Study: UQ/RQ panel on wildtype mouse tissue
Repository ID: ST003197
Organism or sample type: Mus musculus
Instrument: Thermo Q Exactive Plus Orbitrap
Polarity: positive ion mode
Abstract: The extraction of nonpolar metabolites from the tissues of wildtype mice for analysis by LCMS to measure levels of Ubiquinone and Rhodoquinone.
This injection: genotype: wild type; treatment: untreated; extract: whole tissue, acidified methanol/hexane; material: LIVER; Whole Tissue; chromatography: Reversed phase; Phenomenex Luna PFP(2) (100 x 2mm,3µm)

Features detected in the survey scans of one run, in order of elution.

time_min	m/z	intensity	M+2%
9.11	887.689	3.3e4	-
9.11	929.660	2.4e4	-
9.11	757.566	2.4e4	-
9.11	799.572	2.3e4	-
9.11	951.696	2.2e4	-
9.11	632.643	2.1e4	-
9.11	820.526	2.1e4	-
9.11	641.357	1.7e4	-
9.12	812.621	1.9e4	-
9.12	949.693	1.9e4	-
9.12	890.663	1.8e4	-
9.12	879.625	3.0e4	-
9.12	932.681	2.7e4	-
9.12	951.707	2.7e4	57
9.13	645.446	1.8e4	-
9.13	635.454	1.8e4	-
9.14	615.574	5.6e4	-
9.14	831.564	2.6e4	-
9.14	683.430	2.1e4	-
9.14	726.456	2.0e4	-
9.14	801.597	2.1e4	-
9.14	844.516	2.1e4	-
9.14	925.715	3.5e4	-
9.14	879.650	2.6e4	-
9.14	899.745	2.4e4	-
9.14	945.718	1.9e4	-
9.14	793.571	1.8e4	-
9.14	619.438	1.8e4	-
9.15	811.593	3.7e4	-
9.15	914.723	3.3e4	-
9.15	929.666	2.4e4	-
9.15	629.480	2.3e4	-
9.15	839.673	2.0e4	-
9.15	890.668	2.0e4	-
9.15	906.665	3.1e4	-
9.15	857.667	2.5e4	-
9.15	767.530	2.3e4	-
9.15	799.569	2.1e4	-
9.15	733.558	2.0e4	-
9.15	673.492	1.9e4	-
